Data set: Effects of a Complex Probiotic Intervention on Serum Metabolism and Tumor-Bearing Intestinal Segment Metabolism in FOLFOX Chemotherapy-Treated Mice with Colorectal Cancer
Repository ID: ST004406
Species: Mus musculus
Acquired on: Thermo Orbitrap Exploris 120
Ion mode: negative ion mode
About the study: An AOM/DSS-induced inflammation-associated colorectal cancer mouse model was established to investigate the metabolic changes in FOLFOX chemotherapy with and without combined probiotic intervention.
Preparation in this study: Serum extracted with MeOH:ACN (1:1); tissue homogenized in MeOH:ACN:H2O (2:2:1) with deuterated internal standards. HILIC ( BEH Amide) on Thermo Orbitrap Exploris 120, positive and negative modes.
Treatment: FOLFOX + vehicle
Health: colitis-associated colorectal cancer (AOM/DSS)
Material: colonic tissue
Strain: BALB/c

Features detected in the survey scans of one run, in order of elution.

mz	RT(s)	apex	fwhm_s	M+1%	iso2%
102.031	109	2.9e5	31	-	-
504.307	109	2.9e5	3	-	-
247.111	109	2.8e5	3	-	-
676.321	109	2.8e5	3	-	-
582.280	109	2.5e5	3	-	-
97.040	109	2.5e5	35	-	-
286.103	109	2.3e5	3	-	-
423.154	109	2.2e5	5	-	-
604.308	109	2.2e5	3	-	-
158.988	109	2.1e5	34	-	-
563.272	109	2.0e5	3	-	-
209.045	109	1.9e5	22	-	-
201.112	109	1.9e5	3	-	-
156.066	109	1.9e5	45	-	-
194.056	109	1.6e5	47	-	-
395.032	109	1.5e5	6	-	-
350.057	109	1.5e5	14	-	-
206.020	109	1.4e5	44	-	-
983.524	109	1.3e5	3	-	-
214.108	109	1.3e5	16	-	-
112.003	109	1.3e5	39	-	-
386.074	109	1.3e5	11	-	-
361.124	109	1.3e5	11	-	-
273.065	109	1.2e5	8	-	-
270.108	109	1.2e5	8	-	-
197.056	109	1.2e5	26	-	-
193.001	109	1.1e5	11	-	-
220.995	109	9.8e4	22	-	-
164.035	109	9.4e4	45	-	-
599.259	110	1.1e6	3	28	-
100.004	110	1.0e6	46	-	-
612.259	110	9.7e5	3	30	-
530.300	110	5.7e5	3	-	-
1029.573	110	5.5e5	3	-	-
480.307	110	4.2e5	3	-	-
957.627	110	4.0e5	3	-	-
532.298	110	2.6e5	3	-	-
552.238	110	1.9e5	3	-	-
190.017	110	1.8e5	3	-	-
177.990	110	1.7e5	26	-	-
166.062	110	1.7e5	52	-	-
356.170	110	1.7e5	20	-	-
305.055	110	1.3e5	5	-	-
638.322	110	1.3e5	5	-	-
321.049	110	1.2e5	6	-	-
245.092	110	1.0e5	10	-	-
316.034	110	8.5e4	28	-	-
72.993	110	8.0e4	20	-	-
899.586	111	8.8e5	3	-	-
615.233	111	7.6e5	4	27	-
488.089	111	6.1e5	6	18	-
552.328	111	5.3e5	3	-	-
545.259	111	4.2e5	3	-	-
448.281	111	3.7e5	3	-	-
523.278	111	3.2e5	3	-	-
158.061	111	3.0e5	48	-	-
536.263	111	3.0e5	3	-	-
86.024	111	2.8e5	34	-	-
572.240	111	2.7e5	3	-	-
258.054	111	2.1e5	17	-	-
551.085	111	1.6e5	12	-	-
641.088	111	1.6e5	35	-	-
164.071	111	8.2e4	17	-	-
83.025	111	7.3e5	26	-	-
614.329	111	4.9e5	3	-	-
494.240	111	4.7e5	3	-	-
106.041	111	4.5e5	28	-	-
458.264	111	3.8e5	3	-	-
594.271	111	2.2e5	3	-	-
699.384	111	2.2e5	3	-	-
808.510	111	1.4e5	3	-	-
146.024	111	1.3e5	43	-	-
434.266	112	5.7e5	3	-	-
611.366	112	4.4e5	3	-	-
628.308	112	4.3e5	4	54	-
666.316	112	3.9e5	3	39	-
612.313	112	2.4e5	3	-	-
832.508	112	2.0e5	3	-	-
838.557	112	1.9e5	4	-	-
171.056	112	1.3e5	37	-	-
250.950	113	7.9e5	4	-	-
602.344	113	7.3e5	3	-	-
959.644	113	6.7e5	3	-	-
560.328	113	6.6e5	3	-	-
341.014	113	5.9e5	3	-	-
422.266	113	5.3e5	3	-	-
233.029	113	5.0e5	36	-	-
609.350	113	4.8e5	2	-	-
142.025	113	4.7e5	53	-	-
604.358	113	4.6e5	3	-	-
686.301	113	4.4e5	3	-	-
1037.644	113	4.3e5	3	-	-
251.977	113	3.4e5	4	-	-
293.036	113	2.3e5	3	-	-
309.014	113	2.2e5	3	-	-
324.086	113	1.5e5	3	-	-
188.981	113	1.3e5	3	-	-
227.066	113	1.3e5	16	-	-
250.144	113	1.1e5	45	-	-
124.040	113	1.1e5	3	-	-
87.020	113	9.6e4	28	-	-
664.378	113	1.1e6	3	-	-
680.351	113	8.5e5	3	-	-
835.529	113	6.8e5	5	48	20
325.040	113	6.8e5	3	-	-
534.354	113	6.4e5	3	-	-
508.339	113	6.1e5	3	-	-
303.058	113	5.6e5	3	-	-
667.354	113	4.9e5	3	-	-
666.358	113	4.2e5	5	-	-
452.276	113	3.6e5	3	-	-
261.090	113	3.5e5	3	-	-
683.327	113	3.1e5	3	-	-
624.383	113	2.1e5	3	-	-
696.369	113	1.9e5	5	-	-
158.082	113	1.8e5	3	-	-
119.034	113	1.2e5	5	-	-
568.360	114	9.4e5	3	34	-
788.541	114	2.8e5	5	-	-
668.308	114	2.8e5	5	-	-
663.367	114	2.4e5	4	-	-
512.267	114	1.6e5	3	-	-
241.216	114	1.1e5	52	-	-
329.247	114	9.3e4	13	-	-
788.419	114	7.6e5	2	-	-
441.087	114	5.0e5	2	-	-
790.434	114	4.8e5	3	-	-
786.527	114	2.9e5	4	-	-
853.430	114	2.9e5	4	-	-
566.344	114	1.8e5	3	-	-
126.030	114	8.8e4	4	-	-
646.356	115	8.0e5	3	-	-
636.347	115	6.6e5	2	-	-
652.321	115	6.6e5	2	-	-
532.297	115	5.2e5	3	-	-
419.105	115	4.6e5	3	-	-
608.354	115	4.3e5	4	-	-
171.040	115	4.0e5	9	-	-
798.379	115	4.0e5	3	-	-
235.108	115	3.8e5	3	-	-
610.370	115	3.3e5	3	-	-
289.054	115	3.0e5	5	-	-
637.306	115	2.5e5	3	-	-
658.270	115	2.4e5	3	-	-
425.061	115	2.3e5	4	-	-
405.203	115	2.1e5	3	-	-
704.361	115	1.5e5	3	-	-
213.051	115	1.2e5	21	-	-
491.287	115	8.8e4	7	-	-
632.340	116	9.9e5	2	-	-
504.308	116	9.4e5	3	32	-
552.328	116	8.3e5	3	-	-
303.049	116	7.7e5	5	-	-
1030.483	116	6.4e5	3	-	-
573.106	116	5.6e5	4	33	-
803.232	116	4.9e5	3	-	-
571.128	116	3.7e5	4	-	-
620.129	116	2.7e5	6	-	-
305.045	116	2.5e5	5	-	-
636.103	116	2.3e5	5	-	-
612.385	116	2.3e5	5	-	-
682.332	116	2.1e5	5	-	-
439.094	116	1.6e5	6	-	-
246.069	116	1.6e5	5	-	-
169.040	116	1.2e5	7	-	-
236.104	116	1.0e5	37	-	-
287.062	116	9.8e4	16	-	-
253.039	116	9.1e4	12	-	-
1016.466	116	9.6e5	3	52	-
581.259	116	7.8e5	3	29	-
608.295	116	7.6e5	3	-	-
212.082	116	7.5e5	7	23	-
770.369	116	5.8e5	3	73	-
562.310	116	5.7e5	3	35	-
502.291	116	5.4e5	3	-	-
625.183	116	5.0e5	2	-	-
578.283	116	4.4e5	3	-	-
352.123	116	4.0e5	4	-	-
630.324	116	3.3e5	3	-	-
786.344	116	3.3e5	3	-	-
281.050	116	2.9e5	5	-	-
282.082	116	2.7e5	5	-	-
670.318	116	2.3e5	3	-	-
555.303	116	2.2e5	3	-	-
540.328	116	2.0e5	3	-	-
392.032	116	1.9e5	14	-	-
669.333	116	1.6e5	5	-	-
72.993	116	1.3e5	9	-	-
245.138	116	1.0e5	3	-	-
120.020	116	8.0e4	13	-	-
541.287	117	8.6e5	3	-	-
590.305	117	7.2e5	3	-	-
453.164	117	6.9e5	3	-	-
290.059	117	6.7e5	7	-	-
579.243	117	6.7e5	3	-	-
265.118	117	4.9e5	3	-	-
390.168	117	4.8e5	3	-	-
179.055	117	4.7e5	5	-	-
768.354	117	3.4e5	3	-	-
307.033	117	2.9e5	3	-	-
